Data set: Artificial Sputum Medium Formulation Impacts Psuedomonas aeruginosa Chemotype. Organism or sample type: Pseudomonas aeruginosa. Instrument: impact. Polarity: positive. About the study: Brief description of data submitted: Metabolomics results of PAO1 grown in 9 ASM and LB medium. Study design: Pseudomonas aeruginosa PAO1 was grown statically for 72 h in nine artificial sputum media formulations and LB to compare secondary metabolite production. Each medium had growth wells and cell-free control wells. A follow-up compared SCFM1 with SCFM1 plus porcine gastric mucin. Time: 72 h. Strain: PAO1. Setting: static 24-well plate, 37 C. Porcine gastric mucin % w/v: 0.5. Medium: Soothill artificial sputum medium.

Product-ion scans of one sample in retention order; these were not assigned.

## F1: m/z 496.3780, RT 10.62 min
     peak_mz       Height
    159.0681           21
    228.1956           28
    242.1530          264
    243.1573           46
    260.1632          999
    261.1658          219
    262.1718           26
    354.3366           45
    494.4363           27

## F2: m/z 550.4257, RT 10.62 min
     peak_mz       Height
     93.0693           51
    260.1658          321
    266.1553           78
    268.1689          540
    269.1793           49
    270.1856          999
    271.1881          249
    286.1850           73
    288.1967           58
    294.1873          145
    354.3427           97
    548.4165          110
    548.4398          104
    550.4302          198

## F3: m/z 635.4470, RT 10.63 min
     peak_mz       Height
    123.0407           38
    264.2674           43
    278.2207           43
    351.2209           32
    409.1939           32
    467.2598           39
    521.3170           83
    523.3214           64
    524.3398           36
    577.3740           34
    579.3821           33
    633.4357          349
    633.5595           37
    635.4490          999

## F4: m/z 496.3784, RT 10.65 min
     peak_mz       Height
    228.1927           57
    232.1316          263
    233.1366           52
    242.1523          100
    260.1626          999
    261.1674          135
    262.1699           30
    286.1783           49
    287.1847           35
    354.3365           35
    494.3956           32
    494.4336           44

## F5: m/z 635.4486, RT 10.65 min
     peak_mz       Height
    213.1005           35
    254.1112           36
    264.2729           53
    272.1870           38
    354.2331           28
    369.2033           28
    420.2796           34
    521.3066           79
    523.3259           90
    577.3747           31
    633.4316          414
    633.5568           40
    633.9254           29
    635.4509          999

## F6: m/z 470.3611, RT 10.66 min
     peak_mz       Height
    123.0439           24
    159.0662           51
    162.0554           51
    232.1318          449
    233.1389           58
    234.1346           70
    260.1632          999
    260.1967           27
    261.1674          191
    272.1872           21

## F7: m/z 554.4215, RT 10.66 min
     peak_mz       Height
    228.1957           40
    260.1638          999
    261.1691          162
    263.1949           56
    280.3023           36
    286.1993          108
    287.2019           36
    288.1961           72
    312.1738           42
    313.1800          720
    314.1830          182
    315.1761           75
    354.3378           88
    552.4507           78

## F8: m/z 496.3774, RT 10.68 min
     peak_mz       Height
    159.0654           26
    232.1311          312
    233.1356           37
    242.1520           23
    260.1634          999
    261.1666          145
    286.1783           24
    494.4439           36

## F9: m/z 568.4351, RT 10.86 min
     peak_mz       Height
    252.2655           79
    260.1676          114
    264.2673          860
    265.2724          258
    270.1865           71
    282.2798          197
    286.1782          999
    287.1793          145
    288.1964           95
    300.3122           76
    304.1902          157
    310.3116           80
    566.4492          115
    568.4377          100

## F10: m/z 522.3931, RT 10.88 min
     peak_mz       Height
    159.0693          112
    184.0739           85
    240.1362          106
    258.1490          999
    259.1516           97
    260.1642          856
    261.1689          260
    268.1710          236
    270.1846          326
    284.1631          227
    286.1830          153
    520.2675          194
    520.3288           96
    522.3995          123

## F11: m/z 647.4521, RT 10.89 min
     peak_mz       Height
    211.0639           85
    212.0592           77
    213.0713          112
    264.2696          124
    363.1793           83
    476.3045           96
    525.8968          373
    526.8990          226
    535.3284          190
    543.9080          136
    544.9102           85
    587.4260          209
    645.5507          101
    647.4507          999

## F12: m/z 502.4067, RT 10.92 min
     peak_mz       Height
     91.0556           66
     94.0773           55
    122.0856           87
    173.0799           55
    212.1025           51
    231.1267           71
    233.1196           52
    244.1848           64
    245.1700           67
    311.1464           59
    471.1600           52
    493.2630           63
    502.4037          999

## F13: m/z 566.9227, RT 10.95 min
     peak_mz       Height
    252.2711           93
    260.1648          115
    264.2683          886
    265.2695          247
    272.1997          106
    282.2802          280
    283.2841          126
    286.1808          999
    287.1836          133
    304.1907          192
    310.3124          298
    313.1804          131
    327.1985          102
    327.3362           92

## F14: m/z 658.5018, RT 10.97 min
     peak_mz       Height
    203.0882           20
    225.0781           22
    416.2410           23
    434.2496           22
    544.3658           31
    546.3737          127
    547.3694           20
    549.3552           21
    601.4437           25
    602.4590           21
    655.9562           44
    656.3580           20
    656.4895          159
    658.5008          999

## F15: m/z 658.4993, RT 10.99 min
     peak_mz       Height
    163.0735           16
    225.0758           74
    260.1594           20
    286.1626           44
    416.2390           18
    432.2302           18
    434.2441           21
    546.3738          161
    547.3821           56
    548.3820           20
    601.4340           30
    655.9546           18
    656.4866           65
    658.4995          999

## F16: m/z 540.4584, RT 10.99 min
     peak_mz       Height
    198.1490          164
    254.1751          145
    256.1695          158
    258.1483          374
    270.1841          194
    272.1845          689
    282.2777          384
    283.2795          386
    286.1826          194
    288.1954          158
    354.3347          981
    355.3396          415
    538.4235          216
    540.4600          999

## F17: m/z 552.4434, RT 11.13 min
     peak_mz       Height
    197.0778           69
    214.1804          330
    228.1938          148
    260.1629          216
    268.1692          746
    269.1731          173
    270.1837          999
    272.1893           79
    288.1939           88
    313.1782          157
    314.1824           87
    412.3444          132
    426.3573           89
    550.6262          510

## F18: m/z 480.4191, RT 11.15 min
     peak_mz       Height
     94.0403           45
    147.1080           38
    169.0458           31
    181.0858           25
    210.0776           25
    231.1305           26
    244.1698           41
    278.1387           25
    304.1403           25
    305.1733           38
    402.1634           27
    464.3842           32
    478.4043          113
    480.4181          999

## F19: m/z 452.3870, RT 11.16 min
     peak_mz       Height
     69.0683           44
     97.0999           31
    121.0993           30
    192.0778           33
    195.0938           33
    200.1108           42
    216.1238           35
    227.1436           39
    242.1497           64
    244.1698          228
    245.1675           74
    246.1783           33
    312.2740           33
    452.3860          999

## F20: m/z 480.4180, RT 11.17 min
     peak_mz       Height
    163.0756           28
    184.0790           33
    193.0871           20
    207.0675           28
    224.1649           48
    228.1388           21
    244.1698           32
    251.1244           25
    273.2061           36
    351.1775           26
    417.2711           26
    464.3969           24
    478.4071           96
    480.4193          999

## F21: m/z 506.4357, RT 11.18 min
     peak_mz       Height
     98.0940           31
    104.9987           30
    132.0804           33
    173.0818           50
    197.0788           34
    224.1640           57
    260.1684           51
    264.2714          111
    270.1836           99
    271.1891          105
    281.2743           33
    379.2718           34
    504.4158          115
    506.4352          999

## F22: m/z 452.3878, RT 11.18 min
     peak_mz       Height
     69.0695           47
    166.1273           40
    182.0470           38
    195.1008           40
    228.1970           86
    242.1548           81
    243.1595           65
    244.1696          197
    245.1792           58
    256.2663           38
    298.2716           44
    450.2467           38
    450.3761           74
    452.3885          999

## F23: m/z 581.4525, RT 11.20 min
     peak_mz       Height
    272.1846           51
    279.2328           36
    288.1974           50
    296.1945           24
    297.2007           28
    298.2031           23
    301.2120          999
    302.2155          217
    303.2233           49
    579.4975           34
    581.4517          197

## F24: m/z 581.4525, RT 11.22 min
     peak_mz       Height
    288.1949           39
    296.2013           52
    297.2040           58
    301.2118          999
    302.2163          227
    303.2218           34
    579.4932           30
    581.4520          147

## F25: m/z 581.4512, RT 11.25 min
     peak_mz       Height
    272.1843           24
    287.1805           21
    288.1971           43
    296.1999           46
    297.2036           80
    301.2122          999
    302.2154          254
    303.2263           37
    579.4630           36
    581.4521          122

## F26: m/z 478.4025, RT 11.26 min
     peak_mz       Height
     67.0546           14
     81.0724           16
    123.0461           15
    123.1142           13
    159.0653           15
    173.0771            9
    184.0789            8
    185.0839            8
    239.0835           10
    242.1579           15
    244.1679          163
    245.1732           17
    476.3896          123
    478.4019          999

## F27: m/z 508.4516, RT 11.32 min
     peak_mz       Height
     96.0001           22
    125.0286           30
    132.0823           23
    167.1152           24
    197.0793           36
    270.1851           46
    271.1890           36
    272.1998          161
    272.2256           39
    357.1342           21
    421.2329           22
    436.2070           21
    506.4350          246
    508.4495          999

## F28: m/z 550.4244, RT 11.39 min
     peak_mz       Height
    159.0656           51
    162.0548           26
    260.1653           96
    266.1566           27
    268.1686          154
    269.1768           57
    270.1831          278
    286.1795          999
    287.1835          284
    288.1959          382
    289.1979          132
    296.2016           55
    313.1804           70
    550.4267           80

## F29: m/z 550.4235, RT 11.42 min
     peak_mz       Height
    260.1641           71
    268.1689          123
    270.1839          109
    286.1782          176
    287.1837           44
    288.1944          999
    289.1988          188
    290.1965           22

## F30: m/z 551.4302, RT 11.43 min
     peak_mz       Height
    159.0664           32
    260.1633          136
    268.1689           71
    270.1853          168
    271.1872           32
    286.1788          253
    287.1825           53
    288.1949          999
    289.1990          176
    290.2023           28
    313.1784           26
    549.4499           31
    551.4327           28

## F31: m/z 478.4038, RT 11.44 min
     peak_mz       Height
     81.0673            8
     88.0860            9
     95.0847           24
    123.1163           11
    156.1721            8
    159.0686            9
    228.1961            9
    244.1684          234
    245.1706           38
    246.1740            9
    270.1788           19
    338.3066           14
    476.3954            9
    478.4037          999

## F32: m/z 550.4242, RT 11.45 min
     peak_mz       Height
    172.0752           29
    173.0836           26
    174.0512           27
    242.1563           37
    260.1641          255
    261.1637           41
    268.1654           61
    270.1837          461
    271.1891           86
    286.1794          610
    287.1843          200
    288.1944          999
    289.1980          250
    550.4298          110

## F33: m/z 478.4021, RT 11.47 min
     peak_mz       Height
     67.0520           13
     69.0716           26
    123.0410           13
    154.1605           16
    228.1920           17
    244.1679          193
    245.1748           46
    246.1731           10
    264.2719           16
    270.1884           13
    338.3038           17
    460.7622            9
    476.3918           11
    478.4007          999

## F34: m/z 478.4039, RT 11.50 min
     peak_mz       Height
     95.0813           26
    124.0866           23
    127.0752           23
    177.0872           28
    199.0697           27
    228.1938           88
    231.1014           24
    237.1091           26
    244.1690          178
    245.1688           38
    246.1681           26
    338.3015           55
    435.7827           25
    478.4039          999

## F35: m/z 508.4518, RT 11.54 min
     peak_mz       Height
     97.1060           96
    123.0454           54
    132.0877           55
    223.0926           64
    227.1485           52
    242.1558           55
    244.1691           53
    270.1808          122
    298.2685           92
    382.3067           52
    462.2474           53
    505.4970           77
    506.4320          216
    508.4501          999

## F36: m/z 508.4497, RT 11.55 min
     peak_mz       Height
    116.0744           74
    149.1003           44
    151.0734           49
    185.0801           41
    209.0772           41
    228.1981           41
    251.0909           53
    260.1672           41
    272.2026          217
    273.2127           79
    380.1644           47
    449.2682           81
    506.4353          254
    508.4503          999

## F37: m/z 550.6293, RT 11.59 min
     peak_mz       Height
    137.0522           98
    260.1663          162
    268.1656          125
    269.1757           81
    270.1862          161
    271.1990           89
    284.1676          132
    286.1794          147
    287.1822          108
    288.1957          241
    289.1966           70
    313.1839           70
    510.3494           93
    550.6306          999

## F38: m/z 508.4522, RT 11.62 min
     peak_mz       Height
     97.1065           54
    153.0483           42
    187.0584           42
    192.1505           38
    233.1200           42
    272.2012          105
    298.2709           54
    319.2159           42
    355.2158           57
    383.1680           40
    446.3284           40
    506.3459           56
    506.4325          158
    508.4517          999

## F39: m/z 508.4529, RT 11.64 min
     peak_mz       Height
    141.1268           62
    143.0505           57
    172.0770           82
    185.0891           67
    207.0953           58
    272.2021          130
    277.1454           48
    298.2732           93
    490.4611           96
    494.0986           56
    506.4352          172
    508.4526          999

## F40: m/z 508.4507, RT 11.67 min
     peak_mz       Height
    107.0879           56
    185.0862           53
    186.0919           54
    225.2394           56
    235.1345           54
    249.1480           51
    270.1888           83
    272.1990          142
    339.1401           72
    377.6969           53
    492.4673           59
    506.3580          110
    506.4383          131
    508.4495          999

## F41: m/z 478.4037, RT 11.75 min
     peak_mz       Height
    137.1272           16
    154.0585           17
    159.0682           23
    185.0846           16
    186.0898           41
    193.0821           23
    242.1519           23
    244.1681           42
    257.1799           16
    270.1855           29
    272.1970           16
    364.1813           23
    476.3945           16
    478.4047          999

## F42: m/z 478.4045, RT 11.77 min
     peak_mz       Height
     69.0722           45
    111.1153           31
    236.1361           33
    242.1510           83
    244.1696          100
    253.1362           26
    265.1047           40
    284.1974           30
    295.1497           29
    308.1208           26
    368.2968           34
    462.2448           29
    476.3905           54
    478.4060          999

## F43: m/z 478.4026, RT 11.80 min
     peak_mz       Height
    138.0669           54
    151.0694           39
    183.0641           45
    242.1589           36
    244.1718          148
    244.8885           46
    255.1336           37
    268.1672           59
    269.1285           36
    270.1864           34
    286.9160           39
    330.3161           41
    476.3906           39
    478.4056          999

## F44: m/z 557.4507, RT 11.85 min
     peak_mz       Height
    199.0631           21
    260.1642           27
    301.2118          999
    302.2164          238
    303.2198           32
    399.3173           20
    557.4537          209

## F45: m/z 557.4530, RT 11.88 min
     peak_mz       Height
    249.1085           22
    260.1641           51
    297.1352           24
    301.2112          999
    302.2168          261
    303.2203           25
    304.2220           33
    398.3073           26
    557.4523          121

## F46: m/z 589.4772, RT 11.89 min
     peak_mz       Height
    159.1125           41
    171.1191           39
    235.1347           39
    260.1614           42
    269.1331           39
    331.2278           74
    347.2270           51
    457.2813           38
    471.8651           39
    530.8876           75
    587.3422           41
    587.4109           42
    587.4671           87
    589.4780          999

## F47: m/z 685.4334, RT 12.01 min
     peak_mz       Height
    271.0080           36
    685.4304          999

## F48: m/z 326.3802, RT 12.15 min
     peak_mz       Height
    128.0610           42
    179.0672           27
    186.2209          231
    187.2249           29
    326.3783          999

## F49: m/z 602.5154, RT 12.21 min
     peak_mz       Height
     69.0553           48
    137.0626           37
    264.2666           36
    311.1495           35
    313.1520           38
    345.2451           63
    399.1268           37
    503.2110           52
    520.5031           42
    523.9083           98
    525.9044          143
    542.4957           78
    543.9169           57
    602.5115          999

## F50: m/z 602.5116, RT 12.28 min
     peak_mz       Height
    112.1130           64
    123.0458          104
    133.1008           62
    197.0772           90
    233.0796          112
    251.1209           67
    307.1206           60
    309.8916           66
    523.8945           86
    525.8981          136
    526.8990          164
    542.4869          121
    582.3939           66
    602.5104          999

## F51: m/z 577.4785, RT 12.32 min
     peak_mz       Height
    105.0014           64
    136.0504           81
    181.1177           63
    228.1933           50
    287.1499           49
    296.1976           55
    523.8937           64
    575.2957           57
    575.3781          114
    577.4777          999

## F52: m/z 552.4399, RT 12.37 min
     peak_mz       Height
    270.1846           96
    288.1951          999
    289.2000          205
    290.2025           27
    550.6291          353
    552.4348           24

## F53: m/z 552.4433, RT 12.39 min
     peak_mz       Height
    260.1610           23
    270.1847          110
    288.1954          999
    289.1991          252
    290.2067           43
    313.1800           33
    550.6296          349

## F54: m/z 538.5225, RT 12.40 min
     peak_mz       Height
    135.1169           36
    181.0828           33
    197.0698           28
    243.1571           33
    252.2693          187
    253.2700           28
    264.2264           27
    264.2677          999
    265.2701          238
    282.2798          189
    283.2822           52
    351.1799           28
    520.5171           34
    520.5366           40

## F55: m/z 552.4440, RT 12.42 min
     peak_mz       Height
    260.1645           78
    261.1666           35
    270.1820           38
    288.1958          999
    289.1978          265
    290.2010           58
    298.3489           39
    299.3466           37
    313.1805           32
    314.2142           24
    315.1772           35
    321.1655           30
    550.6297          560
    552.4394           41

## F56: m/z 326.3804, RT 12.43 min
     peak_mz       Height
     98.9832           25
    154.0567           24
    183.0606           65
    184.2043           50
    186.2207          284
    221.1111           24
    255.1213           29
    282.2451           25
    326.3781          999

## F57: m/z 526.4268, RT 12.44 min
     peak_mz       Height
    137.0549           22
    211.0950           20
    251.1135           20
    260.1642          619
    261.1678          101
    288.1954          999
    289.1965          218
    381.2122           20
    465.2404           25
    526.4259          104

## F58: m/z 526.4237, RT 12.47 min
     peak_mz       Height
     85.1035           23
    162.0639           26
    209.0786           27
    223.0931           22
    260.1632          999
    261.1675          228
    262.1774           20
    288.1942          566
    289.1932           83
    353.1904           24
    526.4243           56

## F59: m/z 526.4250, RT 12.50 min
     peak_mz       Height
    249.1094           24
    260.1630          999
    261.1668          182
    262.1677           21
    288.1951          345
    289.1985           88
    377.2572           28
    415.1963           20
    526.4196           71

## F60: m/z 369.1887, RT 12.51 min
     peak_mz       Height
    123.0396          999
    124.0417          375
    161.1297          357
    162.1321          384
    181.0794          357
    183.0617          482
    197.1127          669
    203.1829          384
    223.0994          410
    240.2316          945
    298.3285          437
    307.3061          375
    329.2096          446
    352.3365          428
